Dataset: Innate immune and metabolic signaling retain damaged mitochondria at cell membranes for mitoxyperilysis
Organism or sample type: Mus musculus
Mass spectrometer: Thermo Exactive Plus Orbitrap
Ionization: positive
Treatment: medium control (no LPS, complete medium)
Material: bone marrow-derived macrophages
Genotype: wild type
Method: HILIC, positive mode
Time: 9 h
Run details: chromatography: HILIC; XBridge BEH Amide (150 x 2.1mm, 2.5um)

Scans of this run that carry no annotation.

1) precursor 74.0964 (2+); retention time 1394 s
HIGH: 74.0965 | MID: 56.0498 57.0338

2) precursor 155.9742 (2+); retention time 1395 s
HIGH: 110.0714 132.9583 150.9689 | MID: 58.0654 70.9579 88.9684 95.0604 111.9845 129.9951 | LOW: 155.9742

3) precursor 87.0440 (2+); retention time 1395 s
HIGH: 70.0652 87.0441 | MID: 59.0494 59.0607 | LOW: 69.0336

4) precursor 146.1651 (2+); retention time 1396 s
HIGH: 72.0808 112.1121 129.1387 146.1653 | MID: 75.0918 | LOW: 58.0654

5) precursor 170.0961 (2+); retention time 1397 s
HIGH: 170.0966 | MID: 92.0495 93.0574 111.0917 124.0871 | LOW: 59.0606 70.0652 109.0761 112.0756

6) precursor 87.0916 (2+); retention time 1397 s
HIGH: 70.0652 87.0917 | MID: 59.0494 | LOW: 59.0607 69.0336

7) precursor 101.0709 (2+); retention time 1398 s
HIGH: 55.0546 57.0702 59.0607 | MID: 53.0026 59.0494 | LOW: 101.0710

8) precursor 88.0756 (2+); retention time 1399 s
HIGH: 70.0652 88.0757 | LOW: 60.0446 71.0492 71.0685 72.9981

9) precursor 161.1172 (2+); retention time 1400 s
HIGH: 72.0808 84.0807 87.0441 133.0648 144.1020 | MID: 57.0701 59.0494 105.0698 119.0189 119.0856 133.1010 137.0297

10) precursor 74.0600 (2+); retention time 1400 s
HIGH: 74.0601 | MID: 56.0498 57.0338

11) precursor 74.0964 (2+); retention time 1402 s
HIGH: 74.0964 | MID: 56.0498 57.0338

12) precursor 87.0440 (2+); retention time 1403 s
HIGH: 70.0652 87.0441 | MID: 59.0495 59.0607 69.0336

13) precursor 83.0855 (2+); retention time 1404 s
HIGH: 55.0546 | MID: 83.0856

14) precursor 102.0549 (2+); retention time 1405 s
HIGH: 56.0498 57.0702 58.0735 60.0447 60.0811 74.0601 84.0444 102.0550 | MID: 58.0654 84.0808 85.0285 85.0649 | LOW: 74.0964

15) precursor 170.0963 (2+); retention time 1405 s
HIGH: 170.0966 | MID: 92.0495 93.0573 111.0917 124.0870 | LOW: 59.0607 68.0496 70.0652 109.0761 110.0682 152.0708

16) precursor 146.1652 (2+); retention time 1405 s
HIGH: 72.0808 112.1121 | MID: 58.0655 75.0918 129.1387 146.1653

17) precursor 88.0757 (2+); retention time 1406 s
HIGH: 70.0652 88.0757 | LOW: 60.0447 71.0492 71.0685 72.9982

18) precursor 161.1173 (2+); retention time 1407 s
HIGH: 72.0808 87.0441 119.0857 133.0648 144.1021 | MID: 57.0702 84.0808 91.6220 105.0700 119.9675 133.1013 | LOW: 118.9674 119.0189

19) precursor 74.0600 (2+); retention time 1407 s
HIGH: 74.0601 | MID: 56.0498 57.0338

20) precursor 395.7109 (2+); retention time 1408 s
HIGH: 60.0559 70.0652 112.0869 352.1953 | MID: 59.0606 60.0447 88.0393 95.0604 98.0601 106.0500 115.0866 157.1085 175.1192 245.1244 268.1295 343.6819 395.7110 537.2630 547.2845 634.3149

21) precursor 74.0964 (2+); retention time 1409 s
HIGH: 74.0964 | MID: 56.0498 57.0338 | LOW: 91.6222

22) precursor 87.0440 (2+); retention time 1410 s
HIGH: 70.0652 87.0441 | MID: 59.0494 59.0606

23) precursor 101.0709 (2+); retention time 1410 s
HIGH: 55.0546 57.0702 59.0606 | MID: 53.0026 101.0710 | LOW: 59.0494 60.0446

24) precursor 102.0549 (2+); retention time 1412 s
HIGH: 56.0498 60.0447 84.0444 102.0550 | MID: 57.0702 58.0735 60.0810 74.0601 85.0648

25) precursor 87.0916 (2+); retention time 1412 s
HIGH: 70.0652 87.0917 | MID: 59.0494 59.0606

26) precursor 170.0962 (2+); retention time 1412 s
HIGH: 170.0965 | MID: 92.0494 93.0573 111.0917 124.0870 | LOW: 68.0496 70.0651 109.0760

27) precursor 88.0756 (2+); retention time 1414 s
HIGH: 70.0652 88.0757 | LOW: 60.0446 71.0492 71.0685 72.9981

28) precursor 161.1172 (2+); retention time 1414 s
HIGH: 72.0809 87.0441 119.0856 133.0649 144.1020 | MID: 57.0702 59.0493 84.0808 105.0701 119.0190 119.9677 120.0557 133.1012 | LOW: 91.0542 117.0697 137.9751 152.6502

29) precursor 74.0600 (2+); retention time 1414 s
HIGH: 74.0601 | MID: 56.0498 57.0338

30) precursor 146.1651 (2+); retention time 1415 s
HIGH: 72.0808 112.1121 | MID: 58.0654 75.0917 129.1386 146.1652

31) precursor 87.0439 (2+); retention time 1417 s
HIGH: 70.0652 87.0441 | MID: 59.0494 59.0606

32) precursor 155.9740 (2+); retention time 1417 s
HIGH: 110.0713 132.9583 150.9689 | MID: 70.9579 111.9844 | LOW: 58.0654 90.9477 95.0604 129.9949

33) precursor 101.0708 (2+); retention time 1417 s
HIGH: 55.0546 57.0702 59.0606 | MID: 53.0026 60.0446 101.0710 | LOW: 59.0494

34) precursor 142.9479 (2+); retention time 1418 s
HIGH: 55.0546 69.0700 83.0491 83.0855 97.0648 97.0761 97.1012 109.1012 115.0866 119.0190 120.0199 124.9376 125.0961 125.1072 142.9482 | MID: 72.0444 81.0700 84.0808 85.0648 125.0599 128.0623 137.0297

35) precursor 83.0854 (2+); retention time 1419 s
HIGH: 55.0546 | MID: 56.0498 83.0855

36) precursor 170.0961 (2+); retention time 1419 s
HIGH: 170.0965 | MID: 92.0495 93.0573 111.0917 124.0871 | LOW: 70.0652 109.0761

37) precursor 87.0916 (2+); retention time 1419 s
HIGH: 70.0652 87.0917 | MID: 59.0494 | LOW: 59.0606

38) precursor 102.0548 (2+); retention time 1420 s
HIGH: 56.0498 60.0446 60.0810 84.0444 102.0550 | MID: 57.0702 58.0735 74.0600 85.0648 | LOW: 84.0809

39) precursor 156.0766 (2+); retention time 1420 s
HIGH: 110.0713 132.9583 150.9689 | MID: 70.9579 88.9684 95.0603 111.9844 156.0767 | LOW: 58.0654

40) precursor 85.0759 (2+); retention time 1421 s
HIGH: 68.0496 85.0760 | MID: 58.0655 67.0544 | LOW: 52.2201 52.9726 56.0498 56.0580 57.0701 58.3179 60.1918 70.4457 91.6219

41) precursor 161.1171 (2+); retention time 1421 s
HIGH: 72.0809 84.0808 87.0441 119.0190 119.0855 133.0649 | MID: 57.0701 105.0700 118.9676 120.0554 133.1013 144.1021 | LOW: 59.0494 91.0543 102.0551 119.9711 145.9904

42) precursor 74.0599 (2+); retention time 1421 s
HIGH: 74.0601 | MID: 56.0498 57.0338

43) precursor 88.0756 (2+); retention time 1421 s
HIGH: 70.0652 88.0757 | LOW: 56.0497 60.0446 71.0492 71.0685 72.9981

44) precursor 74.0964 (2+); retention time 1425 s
HIGH: 74.0965 | MID: 56.0498 57.0338

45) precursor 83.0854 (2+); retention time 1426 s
HIGH: 55.0546 | MID: 83.0855 | LOW: 56.0498

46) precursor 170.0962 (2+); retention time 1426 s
HIGH: 170.0965 | MID: 92.0495 93.0573 111.0918 124.0871 | LOW: 59.0606 70.0652 109.0762

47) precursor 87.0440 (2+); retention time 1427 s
HIGH: 70.0652 87.0441 | MID: 59.0495 59.0607

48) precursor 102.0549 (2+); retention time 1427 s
HIGH: 56.0498 60.0447 84.0444 102.0550 | MID: 57.0702 58.0735 60.0811 74.0601

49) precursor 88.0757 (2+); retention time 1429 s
HIGH: 70.0652 88.0757 | LOW: 60.0447 71.0492 71.0686 72.9981

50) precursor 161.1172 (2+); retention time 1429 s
HIGH: 72.0809 84.0808 87.0441 105.0700 119.0191 119.0858 133.0648 133.1015 144.1020 | MID: 55.0545 57.0702 118.9674 119.9677 120.0561 | LOW: 60.0447 60.3972 81.0697 102.0551 116.9094 121.0650 143.0860 155.9653

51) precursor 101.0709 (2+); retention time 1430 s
HIGH: 55.0546 57.0702 59.0607 | MID: 53.0026 59.0494 60.0447 101.0710

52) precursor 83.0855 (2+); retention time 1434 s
HIGH: 55.0546 | MID: 56.0498 83.0855

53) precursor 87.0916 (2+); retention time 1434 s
HIGH: 70.0652 87.0917 | LOW: 59.0495 59.0606

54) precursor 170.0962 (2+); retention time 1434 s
HIGH: 170.0965 | MID: 92.0495 93.0573 111.0917 124.0871 | LOW: 109.0760

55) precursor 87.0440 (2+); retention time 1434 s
HIGH: 70.0652 87.0441 | MID: 59.0494 59.0606

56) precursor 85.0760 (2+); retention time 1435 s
HIGH: 85.0760 | MID: 58.0654 67.0544 68.0496 | LOW: 50.0241 53.1291 56.0497 57.0338 57.0702 61.8438 64.9178 65.0388 65.4410 69.2009 71.3366 75.3345 77.9114 101.8927 104.6935

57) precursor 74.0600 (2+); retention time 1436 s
HIGH: 74.0601 | MID: 56.0498 57.0338

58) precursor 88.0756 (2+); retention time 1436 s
HIGH: 70.0652 88.0757 | LOW: 60.0447 71.0492 71.0685 72.9982

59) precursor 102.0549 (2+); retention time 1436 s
HIGH: 56.0498 84.0445 102.0550 | MID: 57.0702 58.0735 60.0447 60.0810 74.0601

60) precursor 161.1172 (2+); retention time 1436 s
HIGH: 72.0809 87.0441 119.0191 133.0648 | MID: 57.0701 59.0607 84.0809 101.0083 101.0711 105.0700 119.0858 133.1013 137.0296 144.1020 | LOW: 91.0544 143.0861
